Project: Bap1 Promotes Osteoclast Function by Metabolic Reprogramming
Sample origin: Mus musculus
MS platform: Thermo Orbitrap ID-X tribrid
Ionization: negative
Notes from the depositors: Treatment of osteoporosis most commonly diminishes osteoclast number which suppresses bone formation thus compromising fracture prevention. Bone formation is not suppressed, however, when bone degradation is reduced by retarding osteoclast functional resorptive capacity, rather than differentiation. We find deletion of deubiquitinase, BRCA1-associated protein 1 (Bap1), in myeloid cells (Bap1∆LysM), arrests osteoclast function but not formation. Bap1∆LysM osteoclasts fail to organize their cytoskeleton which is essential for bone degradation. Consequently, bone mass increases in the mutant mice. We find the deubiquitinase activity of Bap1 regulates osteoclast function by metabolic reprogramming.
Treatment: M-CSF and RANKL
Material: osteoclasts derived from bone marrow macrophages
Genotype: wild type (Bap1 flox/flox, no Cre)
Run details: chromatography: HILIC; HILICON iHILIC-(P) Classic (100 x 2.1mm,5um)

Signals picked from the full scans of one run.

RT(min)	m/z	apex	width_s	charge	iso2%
5.86	146.050	3.4e4	10	-	-
5.86	386.240	2.7e4	12	1	-
5.86	147.043	2.1e4	10	-	-
5.86	275.089	1.2e4	10	-	-
5.86	146.052	8.0e3	10	-	-
5.86	146.059	5.9e3	9	-	-
5.86	146.054	5.5e3	7	-	-
5.86	457.280	5.4e3	10	-	-
5.86	87.045	4.7e3	53	-	-
5.86	146.036	4.2e3	10	-	-
5.86	76.520	3.6e3	9	-	-
5.86	175.061	1.6e3	17	-	-
5.86	153.067	1.5e3	14	-	-
5.88	96.970	1.6e4	7	-	-
5.88	173.497	1.4e4	12	-	-
5.88	93.046	7.7e3	15	-	-
5.88	568.211	4.3e3	9	-	-
5.91	146.042	2.9e4	12	-	-
5.91	665.291	2.6e4	9	-	-
5.91	670.327	1.6e4	7	-	-
5.91	665.283	1.6e4	9	-	-
5.91	408.184	1.5e4	9	1	-
5.91	277.115	1.1e4	7	-	-
5.91	231.062	8.4e3	9	-	-
5.91	299.097	7.8e3	9	-	-
5.91	137.036	6.6e3	14	-	-
5.91	89.037	6.1e3	9	-	-
5.91	694.253	5.2e3	9	-	-
5.91	104.026	2.5e3	28	-	-
5.91	300.086	2.4e3	9	-	-
5.91	68.996	2.0e3	17	-	-
5.94	308.099	3.1e4	7	-	-
5.94	292.073	3.0e4	7	-	-
5.94	123.902	2.9e4	23	-	-
5.94	299.101	2.6e4	10	1	-
5.94	131.059	2.3e4	10	-	-
5.94	302.101	1.9e4	10	-	-
5.94	316.040	1.8e4	9	2	-
5.94	132.868	1.7e4	5	-	-
5.94	267.073	1.6e4	7	-	-
